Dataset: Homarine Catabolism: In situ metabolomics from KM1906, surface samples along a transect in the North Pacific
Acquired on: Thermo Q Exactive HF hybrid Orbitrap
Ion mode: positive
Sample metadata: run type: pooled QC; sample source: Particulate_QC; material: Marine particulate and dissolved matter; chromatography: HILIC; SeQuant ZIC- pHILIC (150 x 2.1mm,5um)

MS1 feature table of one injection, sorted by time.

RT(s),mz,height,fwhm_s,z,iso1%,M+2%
866,105.045,4.5e4,63,-,-,-
866,122.097,4.2e4,12,-,-,-
866,261.037,3.0e4,11,-,-,-
866,142.939,3.0e4,26,-,-,-
866,266.006,2.9e4,15,-,-,-
867,260.988,1.2e5,37,-,-,-
867,304.977,9.5e4,33,1,23,-
867,285.005,9.0e4,33,-,-,-
868,91.030,6.7e4,56,-,-,-
868,323.057,6.6e4,22,-,-,-
868,201.963,4.1e4,33,-,-,-
868,161.096,3.4e4,41,-,-,-
869,286.001,7.8e4,56,-,-,-
870,225.980,3.8e4,56,-,-,-
870,172.116,3.0e4,13,-,-,-
870,217.077,3.0e4,7,-,-,-
870,242.977,2.2e5,59,1,27,-
870,368.099,2.1e5,79,-,-,-
870,348.967,2.0e5,36,-,-,-
870,148.060,1.6e5,19,-,-,-
870,258.955,1.4e5,42,1,22,-
870,299.981,1.3e5,55,-,-,-
870,350.965,5.9e4,34,-,-,-
870,286.967,5.3e4,31,-,-,-
870,262.050,4.1e4,15,-,-,-
870,147.076,3.5e4,6,-,-,-
872,84.045,5.2e4,17,-,-,-
872,261.989,4.2e4,28,-,-,-
872,236.074,3.6e4,23,-,-,-
872,131.118,3.2e4,86,-,-,-
872,124.003,3.1e4,6,-,-,-
872,655.832,2.9e4,8,-,-,-
872,306.975,3.2e4,32,-,-,-
873,302.014,3.6e4,25,-,-,-
873,83.039,3.5e4,17,-,-,-
874,349.969,6.8e4,54,-,-,-
874,270.148,3.7e4,9,-,-,-
874,229.199,3.5e4,6,-,-,-
874,110.072,3.0e4,11,-,-,-
875,340.083,7.2e4,55,-,-,-
875,339.264,3.7e4,71,-,-,-
875,171.138,3.3e4,6,-,-,-
875,173.081,3.0e4,17,-,-,-
875,99.067,2.9e4,20,-,-,-
876,382.130,8.1e4,51,-,-,-
876,226.976,5.2e4,17,-,-,-
876,219.047,3.7e4,47,-,-,-
876,260.952,3.2e4,17,-,-,-
876,141.014,3.1e4,16,-,-,-
877,241.155,3.8e4,20,-,-,-
878,240.957,4.1e4,29,-,-,-
879,140.021,1.1e5,17,-,-,-
880,124.004,5.4e4,12,-,-,-
880,297.049,4.7e4,28,-,-,-
881,312.041,4.3e4,28,-,-,-
881,159.065,3.1e4,56,-,-,-
881,161.014,3.0e4,17,-,-,-
882,101.028,3.4e4,14,-,-,-
883,344.916,3.6e4,23,-,-,-
883,396.395,4.0e4,42,-,-,-
883,470.902,3.5e4,40,-,-,-
883,474.965,3.0e4,16,-,-,-
883,181.048,2.9e4,13,-,-,-
884,97.040,7.5e4,8,-,-,-
884,104.908,4.5e4,27,-,-,-
884,424.264,3.8e4,25,-,-,-
885,112.062,1.9e5,13,-,-,-
885,203.150,1.0e5,22,-,-,-
885,120.056,5.6e4,10,-,-,-
885,324.077,5.3e4,39,-,-,-
885,96.056,4.3e4,13,-,-,-
885,469.906,3.3e4,14,-,-,-
885,142.123,3.1e4,10,-,-,-
885,123.396,2.9e4,26,-,-,-
886,143.030,1.2e5,45,-,-,-
886,138.055,1.1e5,5,-,-,-
886,143.004,7.3e4,19,-,-,-
886,85.051,5.4e4,5,-,-,-
886,180.073,4.6e4,8,-,-,-
886,117.114,3.8e4,29,-,-,-
886,105.034,3.7e4,48,-,-,-
886,236.074,3.0e4,8,-,-,-
887,125.020,7.4e4,66,-,-,-
887,195.088,3.2e4,16,-,-,-
887,119.036,3.1e4,21,-,-,-
887,137.057,3.0e4,28,-,-,-
887,101.028,3.0e4,5,-,-,-
888,159.062,3.3e4,44,-,-,-
889,272.143,5.9e4,20,-,-,-
889,183.033,4.5e4,19,-,-,-
889,124.004,4.0e4,4,-,-,-
890,142.002,7.2e4,34,-,-,-
890,118.123,3.9e4,61,-,-,-
892,227.248,3.9e4,6,-,-,-
893,85.077,3.6e4,6,-,-,-
893,116.989,2.9e4,18,-,-,-
893,212.986,3.1e4,31,-,-,-
894,450.948,3.8e4,93,-,-,-
894,211.097,2.9e4,23,-,-,-
895,310.045,4.2e4,40,-,-,-
895,179.054,3.3e4,35,-,-,-
895,142.123,3.1e4,16,-,-,-
896,141.006,1.1e5,27,-,-,-
896,142.048,3.2e4,5,-,-,-
897,112.076,3.1e4,18,-,-,-
897,360.181,3.0e4,22,-,-,-
898,442.884,4.4e4,45,-,-,-
899,199.169,4.0e4,57,-,-,-
900,183.035,2.9e4,9,-,-,-
901,167.107,3.2e4,7,-,-,-
901,308.197,3.1e4,9,-,-,-
902,468.905,5.9e4,55,-,-,-
902,73.065,3.0e4,14,-,-,-
903,282.970,7.7e4,88,-,-,-
903,341.994,5.3e4,58,-,-,-
903,469.906,3.4e4,11,-,-,-
903,89.060,3.3e4,37,-,-,-
903,473.964,5.4e4,64,-,-,-
903,101.028,4.1e4,28,-,-,-
903,126.035,3.1e4,55,-,-,-
905,138.027,7.0e4,129,-,-,-
905,195.025,6.9e4,54,-,-,-
905,123.396,3.1e4,23,-,-,-
905,85.051,2.9e4,5,-,-,-
906,87.092,6.4e4,41,-,-,-
906,91.030,4.7e4,49,-,-,-
906,141.014,3.2e4,25,-,-,-
910,83.018,4.9e4,57,-,-,-
910,84.045,3.3e4,22,-,-,-
912,171.138,3.4e4,5,-,-,-
913,284.967,4.2e4,12,-,-,-
913,344.916,3.2e4,10,-,-,-
914,308.091,4.1e4,15,-,-,-
914,223.987,4.0e4,26,-,-,-
914,119.036,3.8e4,17,-,-,-
914,85.077,3.5e4,10,-,-,-
914,261.005,3.1e4,17,-,-,-
914,142.048,3.1e4,18,-,-,-
915,141.006,9.3e4,19,-,-,-
915,144.052,5.3e4,43,-,-,-
917,145.934,3.6e4,31,-,-,-
918,241.155,3.0e4,25,-,-,-
918,230.140,3.0e4,12,-,-,-
919,396.970,3.1e4,27,-,-,-
920,141.006,8.6e4,36,-,-,-
920,205.155,4.5e4,24,-,-,-
920,102.536,3.0e4,11,-,-,-
921,165.064,8.5e4,92,-,-,-
922,140.067,3.2e4,23,-,-,-
922,470.902,3.6e4,12,-,-,-
923,242.020,3.1e4,15,-,-,-
925,101.028,3.8e4,26,-,-,-
925,215.019,3.1e4,25,-,-,-
926,130.086,3.5e4,8,-,-,-
926,411.989,3.2e4,7,-,-,-
927,112.062,2.2e5,13,-,-,-
927,95.061,1.0e5,14,-,-,-
927,120.056,6.4e4,11,-,-,-
927,359.139,6.4e4,31,-,-,-
927,340.960,4.5e4,4,-,-,-
927,110.072,4.3e4,59,-,-,-
927,357.972,4.1e4,65,-,-,-
927,179.054,3.6e4,14,-,-,-
927,107.061,3.2e4,11,-,-,-
927,180.073,3.1e4,32,-,-,-
928,96.045,7.2e4,16,-,-,-
928,96.056,6.5e4,11,-,-,-
928,159.022,5.1e4,12,-,-,-
928,138.055,3.8e4,8,-,-,-
928,137.057,3.7e4,11,-,-,-
928,230.140,3.0e4,8,-,-,-
929,320.109,7.2e4,37,-,-,-
929,354.099,5.1e4,58,-,-,-
931,101.028,3.8e4,15,-,-,-
931,144.138,3.1e4,90,-,-,-
932,60.058,2.0e5,41,-,-,-
932,172.153,3.0e4,47,-,-,-
932,69.045,5.6e4,30,-,-,-
932,84.056,4.0e4,12,-,-,-
932,81.521,3.0e4,24,-,-,-
934,140.997,7.1e4,63,-,-,-
934,352.981,3.5e4,8,-,-,-
935,114.559,1.4e5,29,-,-,-
935,75.100,1.2e5,388,-,-,-
935,392.288,5.1e4,34,-,-,-
935,353.936,3.1e4,12,-,-,-
935,208.127,2.9e4,43,-,-,-
936,334.090,6.3e4,27,-,-,-
936,230.085,3.1e4,14,-,-,-
937,105.034,3.6e4,63,-,-,-
937,106.038,3.1e4,13,-,-,-
938,105.074,3.1e4,11,-,-,-
939,141.006,8.9e4,7,-,-,-
939,227.249,3.9e4,6,-,-,-
940,216.095,6.5e4,15,-,-,-
940,251.985,3.2e4,23,-,-,-
941,142.048,4.1e4,9,-,-,-
941,159.065,3.4e4,34,-,-,-
941,263.150,3.3e4,14,-,-,-
942,133.097,7.3e4,17,-,-,-
942,241.943,4.7e4,92,-,-,-
942,290.269,3.9e4,105,-,-,-
942,234.185,3.0e4,6,-,-,-
942,91.030,4.8e4,80,-,-,-
942,323.057,4.0e4,25,-,-,-
942,340.960,4.0e4,10,-,-,-
943,215.019,3.8e4,18,-,-,-
943,99.067,3.4e4,30,-,-,-
944,99.041,3.7e4,53,-,-,-
944,140.067,3.0e4,25,-,-,-
946,116.071,5.6e4,37,-,-,-
946,101.028,3.8e4,10,-,-,-
947,317.991,3.3e4,5,-,-,-
949,216.095,5.1e4,19,-,-,-
949,142.048,3.8e4,5,-,-,-
950,98.072,9.5e4,173,-,-,-
950,119.036,4.0e4,29,-,-,-
951,101.028,4.3e4,15,-,-,-
951,190.163,3.1e4,18,-,-,-
951,234.134,3.0e4,14,-,-,-
951,284.967,3.8e4,14,-,-,-
952,154.948,3.2e4,23,-,-,-
953,151.097,4.0e4,11,-,-,-
954,227.245,5.3e4,60,-,-,-
954,199.054,3.2e4,21,-,-,-
954,173.081,2.9e4,12,-,-,-
956,230.140,3.5e4,24,-,-,-
956,360.181,3.1e4,22,-,-,-
959,226.976,3.1e4,5,-,-,-
959,475.962,3.1e4,7,-,-,-
961,229.199,3.0e4,13,-,-,-
962,312.041,3.4e4,14,-,-,-
964,77.039,4.8e4,46,-,-,-
964,99.988,3.9e4,112,-,-,-
964,142.048,3.5e4,14,-,-,-
966,157.134,3.5e4,29,-,-,-
966,260.009,3.3e4,5,-,-,-
967,142.002,9.4e4,52,-,-,-
971,112.062,1.3e5,15,-,-,-
971,85.051,4.6e4,21,-,-,-
971,69.045,5.2e4,38,-,-,-
971,120.056,4.6e4,17,-,-,-
971,98.097,4.6e4,55,-,-,-
971,159.022,4.0e4,19,-,-,-
971,496.918,3.1e4,7,-,-,-
971,123.113,3.1e4,12,-,-,-
971,357.972,3.0e4,15,-,-,-
972,93.041,3.9e4,49,-,-,-
973,227.240,5.0e4,15,-,-,-
973,109.102,3.2e4,58,-,-,-
973,89.060,3.2e4,19,-,-,-
974,77.039,4.3e4,4,-,-,-
975,140.067,4.5e4,20,-,-,-
976,91.055,8.1e4,88,-,-,-
977,95.019,3.0e4,47,-,-,-
978,220.647,1.1e5,21,-,-,-
978,124.004,6.1e4,26,-,-,-
978,215.019,3.4e4,42,-,-,-
978,171.138,3.1e4,21,-,-,-
979,95.050,2.0e5,110,-,-,-
979,167.107,3.9e4,26,-,-,-
980,73.532,9.8e4,25,-,-,-
980,454.961,3.5e4,14,-,-,-
981,392.288,4.3e4,25,-,-,-
981,496.918,3.8e4,5,-,-,-
982,151.097,3.9e4,12,-,-,-
982,360.181,3.8e4,21,-,-,-
982,125.108,3.1e4,6,-,-,-
983,227.242,4.7e4,13,-,-,-
983,199.169,4.0e4,93,-,-,-
983,98.985,3.4e4,74,-,-,-
983,180.073,3.2e4,19,-,-,-
984,104.908,5.8e4,111,-,-,-
984,77.039,5.7e4,27,-,-,-
985,101.028,4.9e4,21,-,-,-
985,218.003,3.3e4,17,-,-,-
985,416.979,3.2e4,7,-,-,-
985,211.097,2.9e4,33,-,-,-
986,201.001,3.3e4,17,-,-,-
987,89.108,4.2e4,73,-,-,-
987,107.086,3.6e4,10,-,-,-
988,83.018,6.3e4,78,-,-,-
988,126.067,3.3e4,12,-,-,-
991,278.995,3.4e4,19,-,-,-
991,212.938,3.2e4,17,-,-,-
991,173.081,3.2e4,45,-,-,-
991,159.008,3.2e4,40,-,-,-
993,216.095,6.7e4,49,-,-,-
993,143.040,3.1e4,11,-,-,-
994,290.269,4.5e4,23,-,-,-
995,161.129,6.4e4,16,-,-,-
995,397.972,3.1e4,16,-,-,-
996,234.134,3.7e4,17,-,-,-
996,95.019,3.3e4,34,-,-,-
996,102.536,3.3e4,35,-,-,-
996,120.056,2.9e4,20,-,-,-
997,122.687,2.9e4,19,-,-,-
998,439.995,2.9e4,29,-,-,-
999,243.017,3.9e4,24,-,-,-
999,438.998,3.1e4,29,-,-,-
1000,260.009,3.1e4,27,-,-,-
1000,101.028,5.3e4,23,-,-,-
1001,201.018,2.9e4,10,-,-,-
1002,138.055,2.1e5,3,-,-,-
1002,141.006,2.0e5,5,-,-,-
1002,111.092,1.9e5,12,-,-,-
1002,132.102,1.9e5,5,-,-,-
1002,260.001,1.5e5,3,-,-,-
1002,104.107,1.4e5,4,-,-,-
1002,218.975,1.4e5,3,-,-,-
1002,224.979,1.2e5,5,-,-,-
1002,143.004,1.1e5,5,-,-,-
1002,252.144,9.6e4,5,-,-,-
1002,142.002,9.5e4,40,-,-,-
1002,136.062,8.4e4,16,-,-,-
1002,101.071,7.8e4,144,-,-,-
1002,90.092,7.2e4,9,-,-,-
1002,258.955,4.8e4,6,-,-,-
1002,183.033,4.1e4,135,-,-,-
1002,157.134,4.0e4,15,-,-,-
1002,229.199,3.6e4,79,-,-,-
1003,184.029,1.6e5,23,-,-,-
1003,284.004,9.2e4,7,-,-,-
1003,144.138,4.5e4,34,-,-,-
1003,151.097,3.3e4,23,-,-,-
1004,370.991,4.5e4,7,-,-,-
1004,217.007,3.1e4,20,-,-,-
1006,114.559,1.3e5,104,-,-,-
1006,120.973,4.8e4,85,-,-,-
1006,314.147,3.1e4,17,-,-,-
1007,167.123,4.9e4,31,-,-,-
1007,140.067,3.9e4,46,-,-,-
1007,438.998,3.6e4,16,-,-,-
1008,329.964,3.5e4,69,-,-,-
1009,230.140,3.6e4,16,-,-,-
1010,100.113,8.2e4,154,-,-,-
1010,183.078,3.4e4,34,-,-,-
1010,167.107,3.1e4,28,-,-,-
1010,73.532,1.3e5,52,-,-,-
1010,180.073,3.5e4,24,-,-,-
1012,183.036,3.3e4,15,-,-,-
1012,499.952,3.2e4,44,-,-,-
1013,199.180,4.4e4,6,-,-,-
1013,80.980,3.7e4,28,-,-,-
1013,171.138,3.3e4,13,-,-,-
1014,112.062,1.3e5,20,-,-,-
1014,336.326,4.1e4,13,-,-,-
1014,137.057,4.0e4,15,-,-,-
1014,500.949,3.7e4,30,-,-,-
1014,188.923,3.6e4,7,-,-,-
1014,131.118,3.4e4,25,-,-,-
1014,175.990,3.1e4,21,-,-,-
1014,84.056,3.0e4,37,-,-,-
1015,85.051,4.0e4,12,-,-,-
1015,357.250,3.4e4,21,-,-,-
1015,360.181,3.0e4,15,-,-,-
1016,91.055,9.5e4,48,-,-,-
1016,126.035,4.5e4,28,-,-,-
1016,89.060,3.3e4,24,-,-,-
1016,199.053,3.2e4,32,-,-,-
1016,101.060,2.9e4,17,-,-,-
1017,227.240,5.1e4,25,-,-,-
1017,120.056,3.9e4,36,-,-,-
1017,502.915,3.3e4,7,-,-,-
1018,215.019,3.7e4,88,-,-,-
1018,239.964,3.2e4,23,-,-,-
1018,260.151,3.2e4,12,-,-,-
1018,208.128,3.0e4,20,-,-,-
1019,143.030,1.2e5,113,-,-,-
1019,310.165,4.4e4,26,-,-,-
1019,211.097,3.7e4,28,-,-,-
1019,415.982,3.6e4,53,-,-,-
1019,341.104,7.3e4,110,-,-,-
1019,307.679,3.8e4,8,-,-,-
1019,370.991,3.6e4,10,-,-,-
1019,83.039,3.6e4,16,-,-,-
1019,123.117,3.4e4,21,-,-,-
1020,273.127,3.0e4,31,-,-,-
1020,128.107,3.0e4,15,-,-,-
1021,70.066,9.4e4,47,-,-,-
1021,77.039,6.2e4,16,-,-,-
1021,190.050,4.6e4,13,-,-,-
1021,212.165,3.2e4,15,-,-,-
1021,499.952,3.1e4,5,-,-,-
1021,375.116,3.1e4,6,-,-,-
1022,96.056,4.1e4,18,-,-,-
1022,542.941,3.9e4,54,-,-,-
1022,167.062,3.2e4,6,-,-,-
1022,191.164,3.1e4,8,-,-,-
1023,203.007,4.2e4,13,-,-,-
1023,192.954,3.5e4,6,-,-,-
1023,86.097,3.0e4,17,-,-,-
1024,110.072,4.1e4,95,-,-,-
1024,142.123,3.8e4,73,-,-,-
1024,262.050,3.2e4,21,-,-,-
1024,167.107,3.2e4,15,-,-,-
1024,199.054,3.0e4,14,-,-,-
1026,261.006,4.2e4,54,-,-,-
1026,171.102,3.1e4,10,-,-,-
1028,216.096,7.9e4,47,-,-,-
